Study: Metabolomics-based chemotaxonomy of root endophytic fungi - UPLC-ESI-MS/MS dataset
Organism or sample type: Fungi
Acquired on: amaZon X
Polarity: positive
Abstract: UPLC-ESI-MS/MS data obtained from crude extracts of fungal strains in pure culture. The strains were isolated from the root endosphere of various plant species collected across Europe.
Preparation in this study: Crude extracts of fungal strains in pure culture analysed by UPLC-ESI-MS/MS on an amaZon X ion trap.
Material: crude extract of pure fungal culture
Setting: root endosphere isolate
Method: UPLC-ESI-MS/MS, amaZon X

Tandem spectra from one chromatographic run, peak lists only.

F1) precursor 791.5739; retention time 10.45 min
strong (>30%): 483.114 484.097 485.096 515.063 637.091
medium (5-30%): 441.063 443.077 473.072 474.081 475.084 486.103 516.068 638.115 669.104

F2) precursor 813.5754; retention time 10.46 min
strong (>30%): 659.084 769.134 770.123
medium (5-30%): 497.076 505.080 506.052 507.085 645.051 647.049 660.122 661.096 771.172
weak (<5%): 538.016 646.138

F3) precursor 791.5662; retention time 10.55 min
strong (>30%): 483.098 484.133 485.116 486.127 515.072 637.071
medium (5-30%): 227.222 473.122 474.054 477.233 516.133 638.087 669.130 773.452

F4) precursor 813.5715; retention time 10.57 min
strong (>30%): 659.094 769.127 770.115
medium (5-30%): 497.058 505.067 537.090 645.092 647.044 660.109 771.101 794.409
weak (<5%): 661.075 765.648 795.442

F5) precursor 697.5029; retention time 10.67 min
strong (>30%): 483.118 485.105 486.110 515.093 533.091
medium (5-30%): 441.069 459.050 473.078 484.110 501.121 516.065 534.113 575.066 637.068

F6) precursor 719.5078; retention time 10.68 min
strong (>30%): 483.099 505.048 597.075 598.082 659.081
medium (5-30%): 481.034 485.126 496.044 497.055 506.086 507.107 515.080 537.092 660.059

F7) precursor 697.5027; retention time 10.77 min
strong (>30%): 483.088 484.108 485.103 486.107 515.104
medium (5-30%): 459.126 467.056 473.084 474.112 501.124 516.066 533.122 575.123 637.076

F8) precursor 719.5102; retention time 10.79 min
strong (>30%): 505.040 537.062 597.048 598.059 659.117
medium (5-30%): 483.067 484.090 496.056 501.098 506.034 507.075 523.044 538.037 660.046

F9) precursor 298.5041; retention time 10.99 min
strong (>30%): 279.185
medium (5-30%): 146.960 162.021 195.194 201.065 220.178 233.147 240.178 243.126 261.171 262.299 263.271 280.153
weak (<5%): 123.102

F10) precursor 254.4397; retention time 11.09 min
strong (>30%): 219.187 237.183
medium (5-30%): 121.152 123.159 125.099 135.145 137.121 142.145 149.134 163.146 220.224
weak (<5%): 128.109 153.063 198.137

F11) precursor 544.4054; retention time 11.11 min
strong (>30%): 377.281 378.281
medium (5-30%): 175.105 189.111 269.131 393.297 411.281 525.336 526.280 529.227
weak (<5%): 329.269 394.303 412.219 527.296

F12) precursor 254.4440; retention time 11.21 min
strong (>30%): 219.184 237.186
medium (5-30%): 111.085 121.137 123.147 135.123 137.159 149.120 163.131
weak (<5%): 107.123 139.119 142.074 170.152 177.136

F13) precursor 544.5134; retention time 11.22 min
strong (>30%): 377.248 378.253 393.273 525.305 526.348 527.290
medium (5-30%): 248.154 266.036 277.102 401.401 463.150 498.286 525.507 528.239

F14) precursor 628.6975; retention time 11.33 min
strong (>30%): 227.181
medium (5-30%): 228.170 610.402 611.406 612.323
weak (<5%): 271.148 273.013 593.418 609.451

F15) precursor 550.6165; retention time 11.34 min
strong (>30%): 236.034
medium (5-30%): 234.146 237.069 238.077 294.138 393.200 503.287 504.293 505.179 531.047 531.313 532.338 533.298 539.085

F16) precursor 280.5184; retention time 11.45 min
strong (>30%): 245.173 263.192
medium (5-30%): 121.132 135.126 147.110 149.132 151.128 163.142 165.149 175.165 179.145 189.142 246.194 264.176

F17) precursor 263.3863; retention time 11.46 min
strong (>30%): 245.173
medium (5-30%): 109.127 121.087 123.100 133.072 135.103 147.110 149.098 161.057 163.109 175.136 179.214 189.086 246.167

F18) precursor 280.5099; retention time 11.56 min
strong (>30%): 245.203 263.184
medium (5-30%): 135.131 147.106 149.138 161.122 163.168 165.138 175.142 179.167 189.174 246.192 264.185
weak (<5%): 133.087

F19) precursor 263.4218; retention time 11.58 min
strong (>30%): 245.181
medium (5-30%): 105.082 109.125 119.116 123.129 135.094 147.091 149.114 151.085 163.164 165.188 175.151 189.075 246.215

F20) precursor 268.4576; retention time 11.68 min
strong (>30%): 233.214 251.196
medium (5-30%): 109.110 121.113 123.122 135.147 137.170 149.108 151.161 163.149 177.157 234.228 252.133
weak (<5%): 128.161

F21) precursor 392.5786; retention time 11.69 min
strong (>30%): 262.153
medium (5-30%): 250.161 263.143 374.265 375.275
weak (<5%): 164.059 192.095 236.139 261.148

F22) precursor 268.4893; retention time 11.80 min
strong (>30%): 233.185 251.185
medium (5-30%): 109.128 123.129 135.021 137.101 139.119 142.139 149.067 151.136 163.126 177.107 191.136 234.196

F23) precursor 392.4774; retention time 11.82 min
strong (>30%): 262.124 373.272 374.291
medium (5-30%): 149.043 164.052 248.170 250.093 263.132 265.101 267.122 268.129 303.178 321.190 375.272

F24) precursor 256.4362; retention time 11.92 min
strong (>30%): 102.107 116.147 185.991 214.211 237.181
medium (5-30%): 100.089 153.051 158.161 172.153 184.994 219.202 226.178 227.991 233.813

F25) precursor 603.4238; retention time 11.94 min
strong (>30%): 375.168
medium (5-30%): 231.036 331.098 334.179 376.187 377.245 461.176 515.365 516.455 560.381 576.313 584.303 585.248 586.324

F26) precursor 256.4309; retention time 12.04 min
strong (>30%): 102.132 116.143
medium (5-30%): 100.052 107.143 121.091 130.099 144.121 149.122 158.120 172.156 177.057 186.053 200.151 214.001

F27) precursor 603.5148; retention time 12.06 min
strong (>30%): 170.023 209.055 282.116 312.137 323.238 347.162 483.275 484.365 566.327 567.085 584.360 585.240 586.376 587.408

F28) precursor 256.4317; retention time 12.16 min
strong (>30%): 102.136 116.127 186.181
medium (5-30%): 130.112 135.126 139.022 144.142 158.131 172.111 181.147 200.208 214.270 228.178 238.162

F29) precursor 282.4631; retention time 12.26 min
strong (>30%): 247.233 265.191
medium (5-30%): 121.142 123.135 128.114 135.136 149.148 151.168 163.143 165.183 177.135 191.197 248.202 266.219

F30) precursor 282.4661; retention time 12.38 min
strong (>30%): 247.211 265.221
medium (5-30%): 109.095 111.118 121.114 123.135 135.141 149.104 151.118 163.151 177.164 191.118 248.279 266.233

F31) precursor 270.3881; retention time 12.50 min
strong (>30%): 102.102
medium (5-30%): 107.081 116.121 130.096 135.080 144.161 153.104 158.120 172.037 186.115 214.215 233.122 250.969
weak (<5%): 109.150

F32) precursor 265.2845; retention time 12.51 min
strong (>30%): 245.183 247.222
medium (5-30%): 109.110 121.048 137.147 147.137 149.144 151.117 161.128 163.057 177.145 179.166 189.133 246.180

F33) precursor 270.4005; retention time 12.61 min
strong (>30%): 102.140 116.064 200.040
medium (5-30%): 107.033 121.131 144.122 149.174 158.120 172.123 182.979 186.220 224.954 228.019 228.231

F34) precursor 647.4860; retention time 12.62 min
strong (>30%): 220.143 318.263 320.237 334.228 350.196
medium (5-30%): 223.090 280.148 319.264 332.174 351.181 352.214 519.365 629.375 630.374

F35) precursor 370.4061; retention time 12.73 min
strong (>30%): 238.296 252.240 294.251 312.320 336.298 338.293
medium (5-30%): 154.165 224.205 253.248 278.250 295.224 320.296 337.333 352.258

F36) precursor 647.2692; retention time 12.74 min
strong (>30%): 220.109 318.216 320.289 334.215 350.214 629.354
medium (5-30%): 206.100 223.087 280.093 351.186 352.232 519.359 627.349 630.384

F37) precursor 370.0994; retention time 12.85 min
strong (>30%): 368.446
medium (5-30%): 228.212 238.210 252.173 283.243 294.260 312.292 324.283 327.082 336.331 338.307 345.877 351.135 352.303

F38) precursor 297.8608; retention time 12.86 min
strong (>30%): 261.214 279.234
medium (5-30%): 111.087 121.144 135.153 149.126 163.159 165.155 177.148 191.193 198.193 205.148 262.231 280.238

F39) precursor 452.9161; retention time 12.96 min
strong (>30%): 312.357
medium (5-30%): 184.196 310.326 313.359
weak (<5%): 311.328 314.347

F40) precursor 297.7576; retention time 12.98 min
strong (>30%): 261.232 279.202
medium (5-30%): 109.104 111.149 135.081 149.139 151.158 163.113 165.174 177.130 191.158 205.139 262.228 280.214

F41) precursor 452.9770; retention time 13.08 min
strong (>30%): 312.366
medium (5-30%): 295.099 309.167 310.367 313.355 325.157 410.226 411.210 413.189 432.316 433.140 433.833 434.413 435.353

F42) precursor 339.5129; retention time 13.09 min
strong (>30%): 303.270 321.265
medium (5-30%): 163.172 177.168 185.124 199.110 219.215 223.132 227.141 241.126 255.119 269.285 304.297 322.284

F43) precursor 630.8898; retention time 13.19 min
strong (>30%): 220.112 318.192 319.201 332.161 334.205
medium (5-30%): 320.216 333.202 335.244 336.260 375.187 461.264 475.242 611.415 612.385

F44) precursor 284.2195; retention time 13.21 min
strong (>30%): 102.140 116.098 247.205 265.205
medium (5-30%): 111.116 130.168 144.144 149.108 163.074 172.178 186.168 228.212 248.214 266.214

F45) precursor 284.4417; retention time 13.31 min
strong (>30%): 102.124 116.131 214.202 265.176
medium (5-30%): 109.137 125.063 130.171 149.099 200.169 228.250 242.278 247.172 266.149 267.147

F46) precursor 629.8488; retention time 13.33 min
strong (>30%): 317.164 318.220 319.207 332.181 333.197 334.206 335.185 337.223 461.319 610.375 611.386 613.400
medium (5-30%): 220.128 276.129

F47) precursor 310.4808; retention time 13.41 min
strong (>30%): 275.260 293.247
medium (5-30%): 121.143 123.107 135.130 149.112 163.136 177.172 191.158 205.172 212.121 219.233 276.273 294.247

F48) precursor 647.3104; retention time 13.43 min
strong (>30%): 527.350
medium (5-30%): 318.239 350.211 363.180 375.202 441.258 528.307 533.274 567.317 629.325 645.396
weak (<5%): 366.151 517.282 630.424

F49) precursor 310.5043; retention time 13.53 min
strong (>30%): 275.211 293.218
medium (5-30%): 109.115 123.121 135.123 149.071 163.163 177.210 179.167 191.155 219.201 276.235 291.143 294.246

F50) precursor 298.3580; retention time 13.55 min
strong (>30%): 102.053 107.116 116.099 130.109 135.062 149.122 186.048 233.272 255.241 261.152 262.212 270.153 279.120 280.096

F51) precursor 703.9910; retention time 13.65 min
strong (>30%): 463.254 575.272 615.305 616.349 685.390
medium (5-30%): 391.266 445.234 464.302 475.255 502.378 503.325 557.353 576.369 686.473

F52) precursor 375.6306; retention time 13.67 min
strong (>30%): 249.142 250.176 251.118
medium (5-30%): 157.088 195.077 209.110 211.116 223.103 252.195 263.135 265.128 277.121 291.180 305.205

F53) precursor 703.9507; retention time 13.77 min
strong (>30%): 447.244 575.291 576.272
medium (5-30%): 448.228 463.218 503.188 557.254 573.290 577.305 615.321 616.293 617.343 657.338 685.452

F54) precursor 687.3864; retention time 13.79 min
strong (>30%): 557.310 559.318 597.327 667.439
medium (5-30%): 335.238 516.340 555.374 560.324 573.341 575.354 598.307 599.354 668.438 669.481

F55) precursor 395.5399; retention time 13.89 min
strong (>30%): 269.163 293.200 311.202 377.276
medium (5-30%): 237.196 241.096 251.147 271.171 294.205 297.188 307.222 312.144 325.204 378.279

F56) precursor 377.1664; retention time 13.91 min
strong (>30%): 157.107 159.119 171.093 197.088 209.106 249.128 251.100 253.136 293.177
medium (5-30%): 183.127 185.106 223.109 250.121 307.243

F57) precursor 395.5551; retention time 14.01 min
strong (>30%): 269.141 293.195 311.177 377.277
medium (5-30%): 241.142 251.164 271.147 283.189 294.196 297.104 307.198 312.187 325.214 378.295

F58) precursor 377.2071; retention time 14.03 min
strong (>30%): 157.104 159.091 171.089 185.052 197.019 211.113 249.105 251.167 253.126 293.197
medium (5-30%): 142.076 172.140 182.987 225.157

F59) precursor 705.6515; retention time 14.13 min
strong (>30%): 463.244 575.329 577.298 578.361 617.345 618.391 703.454
medium (5-30%): 423.208 464.177 504.379 519.325 557.345 576.258 687.427

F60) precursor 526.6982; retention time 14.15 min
strong (>30%): 508.305 509.287
medium (5-30%): 270.262 384.199 510.310
weak (<5%): 271.245 282.292 300.283 382.217 383.211 385.151 414.281 490.342 491.312

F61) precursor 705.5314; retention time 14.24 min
strong (>30%): 575.285 577.305 703.480
medium (5-30%): 337.181 447.221 463.232 519.354 559.343 576.296 578.267 615.282 617.319 686.480 687.474

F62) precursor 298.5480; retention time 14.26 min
strong (>30%): 113.123 163.178 186.071 261.022 273.709 275.991 279.084 280.241
medium (5-30%): 100.114 136.052 186.958 233.116 245.145 263.176

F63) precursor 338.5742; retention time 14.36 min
strong (>30%): 303.266 321.281
medium (5-30%): 111.114 121.077 123.145 135.079 149.101 163.118 191.156 247.229 254.203 268.280 304.314 322.293

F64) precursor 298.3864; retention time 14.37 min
strong (>30%): 279.213
medium (5-30%): 113.115 189.147 191.208 195.116 198.118 205.116 238.116 239.084 261.244 278.147 278.866
weak (<5%): 163.145 212.113

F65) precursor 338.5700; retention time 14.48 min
strong (>30%): 303.285 321.294
medium (5-30%): 135.090 137.105 149.124 163.157 177.196 226.125 233.181 240.203 254.225 282.228 304.265 322.325

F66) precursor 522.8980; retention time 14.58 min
strong (>30%): 270.287 298.357 299.294 465.324 505.300
medium (5-30%): 296.272 297.198 365.260 375.230 395.178 477.267 503.322 504.393 521.364

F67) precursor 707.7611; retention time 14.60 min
strong (>30%): 577.289
medium (5-30%): 435.260 447.222 448.284 559.346 560.301 578.286 579.326
weak (<5%): 337.217 436.204 561.373 587.387 663.331 689.400

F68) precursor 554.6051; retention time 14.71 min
strong (>30%): 298.296 299.313
medium (5-30%): 300.255 536.464 537.358 552.567
weak (<5%): 270.240 272.115 327.038 436.384 509.292 512.508 535.255 538.422

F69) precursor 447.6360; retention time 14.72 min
strong (>30%): 143.090 200.087 318.158 336.196 336.999 358.180 378.147 390.202 402.944 403.264 419.209 428.346 429.431 430.357

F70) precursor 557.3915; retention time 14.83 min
strong (>30%): 555.203
medium (5-30%): 221.127 297.117 298.292 313.178 329.022 371.199 426.285 428.428 431.179 483.426 538.345 539.240 547.897

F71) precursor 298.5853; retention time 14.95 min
strong (>30%): 119.053 222.991 226.115 227.959 254.146 255.241 256.271 278.084
medium (5-30%): 149.176 180.116 181.053 268.246 279.147 281.052

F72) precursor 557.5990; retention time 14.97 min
strong (>30%): 299.292 371.108 537.277 538.456 539.238 540.288 541.389 555.241
medium (5-30%): 283.241 429.348 471.185 501.399 513.347 521.365

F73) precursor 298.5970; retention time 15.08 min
strong (>30%): 197.960 225.897 226.215
medium (5-30%): 219.267 237.147 242.267 268.302 278.145
weak (<5%): 134.104

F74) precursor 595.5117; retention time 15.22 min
strong (>30%): 255.116 313.141
medium (5-30%): 271.088 314.133 315.178 593.453
weak (<5%): 213.074 256.077 272.089 311.096 317.140 537.434 575.298 577.151

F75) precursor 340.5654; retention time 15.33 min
strong (>30%): 102.130 116.135 158.164 159.022 186.127 200.113 214.126 242.270 270.197 284.254
medium (5-30%): 125.046 130.109 155.112 256.136

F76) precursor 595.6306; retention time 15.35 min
strong (>30%): 255.109 313.170
medium (5-30%): 213.077 271.056 314.169 315.150 509.193 579.338 593.547
weak (<5%): 317.169 395.377 439.178 469.185 537.354

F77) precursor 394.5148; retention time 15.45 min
strong (>30%): 134.087 268.075 322.220 323.238
medium (5-30%): 135.125 199.034 211.205 252.151 267.034 269.143 270.014 282.276 324.183 335.194

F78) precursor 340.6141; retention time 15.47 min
strong (>30%): 155.117 280.090 321.154
medium (5-30%): 121.164 170.039 200.213 224.934 235.991 256.289 270.271 295.178 296.176 304.163 322.181

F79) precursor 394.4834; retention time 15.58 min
strong (>30%): 134.105 268.139 322.231 323.266
medium (5-30%): 135.148 251.158 267.089 269.153 282.240 309.097 336.277 337.266
weak (<5%): 283.221 335.249

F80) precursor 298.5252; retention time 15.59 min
strong (>30%): 141.834 154.039 213.021 254.991 268.272 281.022
medium (5-30%): 138.113 158.084 175.020 230.866 263.209 270.926 279.208

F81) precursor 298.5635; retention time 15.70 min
strong (>30%): 270.271 270.990 279.084 280.241
medium (5-30%): 131.083 241.084 252.974 268.330
weak (<5%): 109.052

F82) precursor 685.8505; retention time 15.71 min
strong (>30%): 429.232 515.329 597.451 612.307 613.513 615.494 640.276 641.300 681.449 683.337
medium (5-30%): 345.148 371.165 611.412 668.460

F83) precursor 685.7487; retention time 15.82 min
strong (>30%): 429.256
medium (5-30%): 329.205 349.124 371.216 387.155 388.306 430.248 431.214 602.553 611.403 613.306 640.153 683.366
weak (<5%): 557.208

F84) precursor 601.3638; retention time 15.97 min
strong (>30%): 349.115 599.418
medium (5-30%): 318.213 350.116 459.444 545.491 556.578 582.387 583.340 584.462
weak (<5%): 320.359 423.145 433.171 585.261

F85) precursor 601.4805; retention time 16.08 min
strong (>30%): 319.224 349.161 599.331
medium (5-30%): 317.201 318.161 320.239 350.121 415.305 459.301 531.330 545.409 581.357 582.326 583.324

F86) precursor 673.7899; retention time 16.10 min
strong (>30%): 543.392 544.365 545.360 561.360 585.365 655.466 656.417
medium (5-30%): 375.263 391.205 533.460 542.377 562.405 573.341 586.320

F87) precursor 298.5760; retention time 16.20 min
strong (>30%): 268.303 281.210 282.245
medium (5-30%): 159.143 279.016 283.209

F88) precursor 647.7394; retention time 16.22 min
strong (>30%): 518.345 519.327 559.381 629.473
medium (5-30%): 335.217 391.219 507.334 517.405 520.349 535.344 560.311 630.430 631.526
weak (<5%): 407.274

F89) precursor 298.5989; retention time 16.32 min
strong (>30%): 109.114 229.022 240.241 268.147 269.053 270.290 289.115
medium (5-30%): 113.050 254.114
weak (<5%): 267.074

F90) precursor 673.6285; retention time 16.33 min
strong (>30%): 545.329
medium (5-30%): 449.280 543.335 544.371 546.318 547.237 561.374 585.353 655.440 656.416
weak (<5%): 361.254 391.233 562.428 671.457

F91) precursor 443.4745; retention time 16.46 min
strong (>30%): 261.069 385.305 423.194 424.227 425.277 427.226
medium (5-30%): 147.023 203.140 247.116 317.173 337.997 367.313 428.473 441.315
